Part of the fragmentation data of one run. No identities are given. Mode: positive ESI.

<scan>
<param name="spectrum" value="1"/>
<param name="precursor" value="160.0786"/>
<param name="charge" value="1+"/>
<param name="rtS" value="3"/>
<mz>56.9424 72.9370 75.0260 92.0525 97.9686 113.9635 118.0317 127.9792 133.0647 141.9585</mz>
<y>7.4 14.1 16.1 11.7 22.5 100.0 25.6 6.0 5.3 12.9</y>
</scan>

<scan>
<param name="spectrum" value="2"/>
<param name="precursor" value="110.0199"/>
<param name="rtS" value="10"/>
<mz>56.9650 61.0074 68.9934 70.0125 72.9370 77.9986 82.9964 87.0039 88.0041 90.9476</mz>
<y>22.9 31.5 29.5 40.3 78.4 100.0 18.9 74.7 25.2 22.1</y>
</scan>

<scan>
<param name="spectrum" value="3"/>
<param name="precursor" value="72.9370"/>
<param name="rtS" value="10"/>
<mz>51.9013 55.0544 67.9863</mz>
<y>64.4 100.0 70.4</y>
</scan>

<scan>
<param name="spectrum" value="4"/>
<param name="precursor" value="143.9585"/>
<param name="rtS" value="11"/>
<mz>61.0075 62.9291 70.0125 84.9595 97.1013 103.9554 104.0084 121.9659 122.0189 126.9717</mz>
<y>5.4 6.0 6.9 100.0 6.1 34.5 18.9 12.8 20.1 4.6</y>
</scan>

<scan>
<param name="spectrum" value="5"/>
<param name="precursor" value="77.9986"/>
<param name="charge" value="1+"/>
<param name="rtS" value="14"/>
<mz>61.0107 62.0185 63.9978 75.2312</mz>
<y>29.9 4.6 100.0 2.0</y>
</scan>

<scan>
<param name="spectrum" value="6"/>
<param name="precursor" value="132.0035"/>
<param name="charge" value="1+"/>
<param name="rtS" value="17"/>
<mz>72.9370 75.0259 78.9988 88.0040 90.9475 113.9635 114.9658 115.9638 117.9593 127.9790</mz>
<y>100.0 3.4 6.1 6.4 9.3 77.5 3.1 14.1 6.7 4.6</y>
</scan>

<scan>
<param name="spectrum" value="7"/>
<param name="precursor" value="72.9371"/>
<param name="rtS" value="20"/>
<mz>55.0543 56.0495 61.6279 72.9369</mz>
<y>28.9 14.6 13.4 100.0</y>
</scan>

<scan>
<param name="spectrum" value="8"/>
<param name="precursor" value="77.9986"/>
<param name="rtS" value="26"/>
<mz>56.9649 61.0108 62.0184 63.9978</mz>
<y>10.0 31.9 3.5 100.0</y>
</scan>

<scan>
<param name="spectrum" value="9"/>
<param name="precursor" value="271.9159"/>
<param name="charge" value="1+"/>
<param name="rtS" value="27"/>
<mz>84.9597 137.0596 138.0626 161.0588 174.9001 189.0219 202.8745 208.8830 230.8909 231.8977</mz>
<y>9.5 100.0 8.1 7.0 27.2 8.3 8.4 7.2 42.7 8.4</y>
</scan>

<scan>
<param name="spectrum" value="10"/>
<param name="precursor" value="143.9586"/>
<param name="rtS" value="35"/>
<mz>62.9291 83.0855 84.9595 85.9454 103.9554 104.0084 108.9611 121.9660 122.0190 126.9719</mz>
<y>5.5 4.2 100.0 6.8 35.3 10.5 4.5 10.3 10.3 6.6</y>
</scan>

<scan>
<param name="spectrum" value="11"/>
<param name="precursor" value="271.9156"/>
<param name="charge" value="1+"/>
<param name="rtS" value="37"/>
<mz>71.0852 80.9651 113.9633 137.0593 138.0632 174.8993 202.8722 202.8945 208.8827 230.8905</mz>
<y>4.9 5.7 8.0 100.0 8.5 27.8 9.1 6.3 7.9 44.5</y>
</scan>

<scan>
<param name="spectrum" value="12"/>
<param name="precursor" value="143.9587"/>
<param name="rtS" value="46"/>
<mz>70.0125 84.9595 85.9453 97.1008 103.9553 104.0085 108.9612 121.9658 122.0190 126.9719</mz>
<y>7.6 100.0 6.1 7.0 46.0 13.2 5.6 13.1 13.9 6.6</y>
</scan>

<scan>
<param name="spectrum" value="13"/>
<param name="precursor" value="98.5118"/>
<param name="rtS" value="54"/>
<mz>56.9650 61.0074 70.0126 70.9804 72.9371 79.0178</mz>
<y>100.0 35.6 44.7 4.9 3.8 15.3</y>
</scan>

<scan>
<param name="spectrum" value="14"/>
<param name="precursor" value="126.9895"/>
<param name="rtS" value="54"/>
<mz>56.9650 68.9822 82.0135 82.0175 84.9596 91.0226 96.0330 100.9909 105.0384 110.0085</mz>
<y>10.5 5.0 5.7 6.5 100.0 5.1 7.2 3.8 4.6 5.6</y>
</scan>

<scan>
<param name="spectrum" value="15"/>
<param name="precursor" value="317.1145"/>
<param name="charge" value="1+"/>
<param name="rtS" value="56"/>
<mz>84.9596 158.9277 185.8920 186.9222 202.8940 214.9171 230.8895 232.9277 234.8823 248.9003</mz>
<y>12.7 6.2 5.9 17.1 8.5 100.0 35.7 19.0 7.3 8.7</y>
</scan>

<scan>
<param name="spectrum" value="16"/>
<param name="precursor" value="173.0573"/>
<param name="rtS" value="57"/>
<mz>71.9518 84.9595 104.0085 110.0085 113.9636 128.0191 130.9662 132.0035 132.9025 150.0138</mz>
<y>12.5 100.0 8.3 24.8 7.1 6.4 7.3 47.0 14.3 6.5</y>
</scan>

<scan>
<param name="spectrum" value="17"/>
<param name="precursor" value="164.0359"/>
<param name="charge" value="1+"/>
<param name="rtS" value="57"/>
<mz>56.9650 82.0137 84.9596 85.9629 86.9557 86.9638 100.0242 100.9909 145.0646 146.9962</mz>
<y>9.7 42.7 100.0 14.8 21.0 12.4 10.8 14.3 15.1 18.4</y>
</scan>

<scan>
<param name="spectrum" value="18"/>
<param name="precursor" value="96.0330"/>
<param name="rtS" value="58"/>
<mz>56.9650 58.0072 61.0074 63.0227 67.0123 70.0126 70.9803 72.0277 79.0177 84.0112</mz>
<y>100.0 4.0 32.8 4.3 7.4 38.3 7.3 4.0 16.6 5.9</y>
</scan>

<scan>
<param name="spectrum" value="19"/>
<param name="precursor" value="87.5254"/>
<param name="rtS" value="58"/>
<mz>56.9650 61.0074 70.0125 70.9804 79.0177</mz>
<y>100.0 10.9 13.4 7.4 5.1</y>
</scan>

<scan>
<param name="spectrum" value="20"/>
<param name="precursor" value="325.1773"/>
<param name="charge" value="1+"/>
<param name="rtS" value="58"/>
<mz>84.9595 158.9281 186.9225 188.9176 197.0853 207.0343 214.9169 215.0948 232.9278 299.0837</mz>
<y>37.2 7.4 7.3 11.9 9.3 10.9 100.0 21.7 10.6 8.1</y>
</scan>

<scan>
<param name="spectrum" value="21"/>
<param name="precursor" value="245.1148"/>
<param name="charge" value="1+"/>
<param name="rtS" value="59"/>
<mz>84.9596 157.0539 158.9274 175.0641 186.9230 203.0590 204.0619 221.0702 221.9312</mz>
<y>79.6 22.4 11.2 37.5 37.8 100.0 7.7 7.5 8.1</y>
</scan>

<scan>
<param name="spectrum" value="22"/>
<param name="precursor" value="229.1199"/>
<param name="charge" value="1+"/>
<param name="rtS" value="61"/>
<mz>84.9594 98.9756 101.9644 113.9640 128.9505 141.9585 145.9294 146.9967 163.9394 192.9406</mz>
<y>100.0 18.2 28.0 26.9 20.8 28.0 68.2 25.6 55.8 25.4</y>
</scan>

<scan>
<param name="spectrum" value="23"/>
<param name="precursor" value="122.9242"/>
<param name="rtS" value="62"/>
<mz>56.9650 61.0074 70.0125 70.9804 77.0202 79.0177 86.0254 88.0229</mz>
<y>40.2 79.6 100.0 2.5 5.2 37.1 4.8 2.2</y>
</scan>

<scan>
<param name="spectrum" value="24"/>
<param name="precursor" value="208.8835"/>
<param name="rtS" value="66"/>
<mz>84.9595 85.9629 122.9242 124.9223 125.9860 168.0778 191.0706 194.0935</mz>
<y>100.0 2.8 21.0 43.8 33.8 3.7 3.9 6.5</y>
</scan>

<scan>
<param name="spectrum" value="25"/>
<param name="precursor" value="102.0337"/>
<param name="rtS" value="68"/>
<mz>56.9650 60.9578 61.0074 70.0125 70.9803 74.0963 77.0204 79.0177 84.9595 86.0254</mz>
<y>100.0 5.1 36.6 47.2 7.4 3.9 4.4 20.9 35.5 2.9</y>
</scan>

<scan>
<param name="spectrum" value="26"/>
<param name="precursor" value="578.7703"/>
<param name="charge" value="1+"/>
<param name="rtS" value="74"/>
<mz>122.9243 190.9114 206.8855 274.8715</mz>
<y>100.0 10.4 11.8 2.8</y>
</scan>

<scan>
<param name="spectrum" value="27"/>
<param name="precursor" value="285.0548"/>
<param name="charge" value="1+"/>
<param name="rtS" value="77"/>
<mz>70.0650 90.9763 137.0597 185.0918 203.0300 217.0679 218.0716 239.0495</mz>
<y>3.1 16.0 2.8 2.0 2.4 100.0 2.4 31.3</y>
</scan>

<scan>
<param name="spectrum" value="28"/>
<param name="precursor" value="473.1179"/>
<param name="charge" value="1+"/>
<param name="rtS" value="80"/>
<mz>233.0323 251.0438 269.0526 279.0381 280.0412 297.0489</mz>
<y>26.3 23.1 3.2 100.0 2.7 22.4</y>
</scan>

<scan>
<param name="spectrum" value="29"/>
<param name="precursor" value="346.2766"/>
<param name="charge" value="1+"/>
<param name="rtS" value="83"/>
<mz>75.0260 93.0364 117.0728 152.0681 214.0829 217.0688 242.2295 286.2191 287.2214 304.2302</mz>
<y>100.0 6.9 16.5 53.7 6.1 5.5 3.4 66.8 7.3 25.7</y>
</scan>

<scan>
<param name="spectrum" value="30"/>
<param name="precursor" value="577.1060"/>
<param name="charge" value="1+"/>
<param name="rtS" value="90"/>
<mz>169.9658 197.9609 249.0045 266.0086 267.0157 293.0316 308.0188 321.0254 338.0304 383.0278</mz>
<y>9.3 24.3 9.9 20.3 100.0 52.5 9.9 89.1 10.2 24.0</y>
</scan>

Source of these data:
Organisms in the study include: Aspergillaceae sp., Meruliaceae sp.
Mass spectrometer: Q Exactive Plus
Material: unwetted wood shavings
Extract: 50/50 methanol/water
Study: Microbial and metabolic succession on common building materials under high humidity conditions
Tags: metabolomics, built environment, wood
Accession: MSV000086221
